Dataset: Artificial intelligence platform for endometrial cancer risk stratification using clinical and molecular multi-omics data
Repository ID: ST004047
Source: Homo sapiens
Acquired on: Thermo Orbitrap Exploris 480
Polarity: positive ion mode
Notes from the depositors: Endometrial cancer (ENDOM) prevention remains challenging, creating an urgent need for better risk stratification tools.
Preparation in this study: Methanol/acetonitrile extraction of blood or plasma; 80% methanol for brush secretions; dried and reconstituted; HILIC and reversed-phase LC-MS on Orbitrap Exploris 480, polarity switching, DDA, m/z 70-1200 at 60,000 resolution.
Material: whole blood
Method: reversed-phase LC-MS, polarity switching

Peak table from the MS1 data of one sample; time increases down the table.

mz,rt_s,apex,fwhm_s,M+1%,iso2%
815.552,467,1.2e6,4,73,-
493.253,467,9.0e5,3,-,-
507.292,467,7.3e5,5,-,-
620.437,467,5.0e5,3,-,-
90.091,467,4.0e6,9,-,-
325.227,467,1.4e6,3,-,-
499.324,467,6.4e5,4,-,-
784.576,467,4.3e5,8,-,-
104.107,468,5.9e6,9,-,-
535.037,468,2.0e6,3,67,-
793.539,468,1.4e6,3,102,-
371.159,468,8.4e5,4,-,-
804.551,468,6.6e5,13,-,-
251.201,468,4.9e5,9,-,-
421.219,468,4.4e5,3,-,-
528.410,469,1.8e6,4,31,-
437.373,469,1.7e6,4,40,-
459.355,469,1.5e6,3,-,-
520.362,469,1.4e6,5,115,-
125.096,469,1.4e6,3,-,-
495.427,469,1.0e6,3,35,-
329.232,469,9.7e5,5,-,-
373.196,469,9.5e5,4,-,-
153.091,469,8.5e5,5,-,-
181.086,469,7.6e5,3,-,-
487.303,469,6.4e5,5,-,-
576.410,469,5.4e5,5,-,-
509.285,469,5.2e5,3,-,-
533.365,469,4.5e5,3,-,-
339.251,469,4.4e5,4,-,-
429.300,469,3.6e6,5,28,-
771.526,469,2.3e6,4,67,-
311.222,469,1.6e6,4,-,-
229.117,469,7.5e5,3,-,-
199.096,469,6.7e5,3,-,-
749.512,470,2.8e6,4,88,-
505.687,470,2.0e6,3,73,-
575.268,470,4.8e5,3,-,-
490.290,471,5.3e6,4,24,-
90.091,471,4.5e6,7,-,-
84.081,471,2.8e6,7,-,-
184.073,471,2.8e6,5,-,-
505.232,471,1.8e6,4,41,-
431.217,471,4.2e5,3,-,-
76.076,471,4.7e6,5,-,-
332.316,471,4.3e6,5,23,-
727.499,471,3.9e6,4,89,-
484.384,471,2.5e6,3,28,-
302.269,471,1.5e6,7,24,-
316.284,471,1.5e6,4,23,-
649.283,471,1.4e6,4,36,-
472.342,471,1.4e6,4,41,-
386.326,471,9.6e5,5,-,-
580.279,471,8.1e5,4,-,-
532.384,471,6.5e5,3,-,-
524.313,471,6.1e5,3,-,-
415.145,471,5.1e5,4,-,-
417.143,471,4.9e5,4,-,-
729.977,471,4.4e5,3,-,-
103.134,471,4.3e5,17,-,-
705.486,472,5.2e6,4,81,-
75.055,472,4.5e6,12,-,-
357.279,472,2.2e6,4,-,-
466.353,472,1.4e6,3,39,-
491.011,472,1.3e6,4,65,-
416.337,472,1.2e6,7,-,-
419.276,472,8.0e5,5,-,-
98.097,472,5.4e5,52,-,-
415.282,472,4.3e5,4,-,-
301.141,473,4.3e6,5,16,-
279.159,473,1.5e6,5,-,-
417.337,473,9.0e5,4,-,-
500.312,473,8.6e5,3,-,-
476.336,473,6.2e5,3,112,-
489.358,473,4.4e5,13,-,-
683.473,473,6.0e6,3,75,-
440.358,473,1.8e6,4,32,-
481.233,473,1.8e6,6,33,-
205.086,473,1.6e6,5,-,-
625.284,473,1.5e6,4,31,-
268.264,473,9.7e5,4,-,-
371.327,473,8.7e5,3,-,-
423.331,473,7.0e5,5,-,-
167.034,473,6.1e5,7,-,-
445.313,473,5.6e5,4,-,-
209.081,473,5.1e5,5,-,-
488.358,473,5.0e5,4,-,-
280.264,473,4.9e5,5,-,-
296.258,473,4.5e5,12,-,-
119.126,474,5.3e6,5,-,-
466.298,474,9.0e5,6,-,-
556.280,474,7.9e5,7,-,-
399.251,474,4.9e5,3,-,-
200.201,475,3.0e6,4,17,-
339.251,475,1.5e6,3,-,-
617.179,475,4.4e5,24,-,-
544.241,475,8.1e5,3,-,-
493.312,475,6.5e5,9,-,-
459.308,475,5.4e5,9,-,-
358.368,475,5.2e5,5,-,-
273.185,475,5.2e5,7,-,-
452.313,475,5.1e5,3,-,-
359.258,475,4.8e5,7,-,-
500.277,476,5.6e6,4,28,6
413.305,476,2.2e6,4,-,-
522.259,476,2.0e6,3,31,-
416.316,476,1.6e6,4,-,-
395.294,476,1.2e6,5,-,-
641.925,476,8.4e5,3,-,-
401.287,476,8.1e5,5,-,-
396.332,476,7.9e5,3,-,-
379.305,476,7.8e5,4,-,-
419.315,476,7.0e5,6,-,-
389.268,476,6.9e5,8,-,-
371.258,476,4.9e5,6,-,-
75.055,477,4.3e6,5,-,-
397.310,477,2.4e6,3,18,-
117.102,477,1.3e6,49,-,-
762.557,477,9.2e5,5,40,-
353.230,477,8.7e5,3,-,-
429.261,477,7.4e5,5,-,-
857.274,477,7.1e5,3,-,-
415.320,477,6.4e5,6,-,-
813.310,477,5.3e5,3,-,-
732.547,477,4.4e5,7,-,-
431.217,477,5.1e6,5,25,-
935.609,477,2.5e6,3,-,-
575.267,477,2.2e6,5,26,-
450.297,477,2.2e6,4,39,-
506.264,477,1.7e6,4,32,-
446.324,477,1.0e6,3,-,-
985.624,477,9.7e5,3,-,-
660.245,477,9.3e5,4,-,-
835.293,477,9.0e5,5,-,-
810.557,477,7.1e5,5,-,-
311.248,477,5.7e5,3,-,-
133.145,477,5.0e5,16,-,-
609.423,477,4.6e5,4,-,-
312.363,477,4.4e5,4,-,-
476.277,478,4.3e6,7,29,-
498.259,478,1.4e6,7,-,-
718.530,478,1.3e6,3,-,-
386.327,478,7.0e5,3,-,-
437.348,478,6.6e5,3,-,-
597.899,478,6.2e5,3,-,-
854.584,478,5.6e5,4,-,-
76.076,479,5.2e6,9,-,-
506.324,479,1.2e6,3,-,-
480.309,479,1.1e6,4,-,-
387.251,479,9.3e5,3,-,-
335.279,479,8.0e5,4,-,-
357.261,479,7.7e5,3,-,-
445.331,479,6.2e5,8,-,-
427.320,479,5.8e5,4,-,-
87.092,479,4.3e5,31,-,-
335.258,479,8.0e5,8,-,-
317.209,479,5.7e5,10,-,-
457.332,479,5.4e5,5,-,-
766.530,480,7.7e5,5,60,-
564.895,480,5.1e5,3,59,-
575.886,480,4.9e5,3,-,-
674.505,481,1.4e6,4,45,-
147.157,481,1.3e6,53,-,-
474.358,481,1.1e6,3,29,-
722.505,481,1.0e6,6,-,-
517.389,481,5.1e5,3,-,-
804.551,481,4.6e5,5,-,-
551.395,481,5.5e6,4,72,-
239.164,481,1.9e6,3,-,-
542.882,481,8.8e5,3,-,-
291.253,481,6.1e5,3,-,-
501.394,481,5.2e5,3,-,-
559.396,481,4.3e5,5,-,-
133.135,481,4.2e5,21,-,-
442.353,482,2.1e6,7,31,-
335.219,482,1.7e6,3,-,-
313.236,482,1.4e6,3,-,-
357.201,482,1.4e6,3,-,-
379.183,482,1.2e6,3,-,-
358.277,482,1.1e6,3,-,-
293.211,482,9.8e5,3,-,-
503.334,482,6.3e5,5,-,-
553.873,482,5.3e5,3,-,-
118.117,482,5.3e5,4,-,-
529.382,483,5.7e6,4,76,-
417.336,483,2.7e6,4,-,-
630.479,483,2.1e6,4,33,-
279.232,483,1.4e6,5,-,-
277.216,483,1.2e6,9,-,-
616.176,483,9.6e5,39,42,-
295.227,483,6.1e5,7,-,-
132.145,483,6.0e5,18,-,-
330.300,483,5.3e5,7,-,-
280.235,483,4.7e5,4,-,-
601.284,483,1.9e6,3,-,-
520.869,483,1.0e6,4,-,-
130.159,483,9.2e5,33,-,-
644.494,483,6.9e5,9,-,-
118.128,483,5.7e5,14,-,-
507.369,484,5.7e6,4,52,-
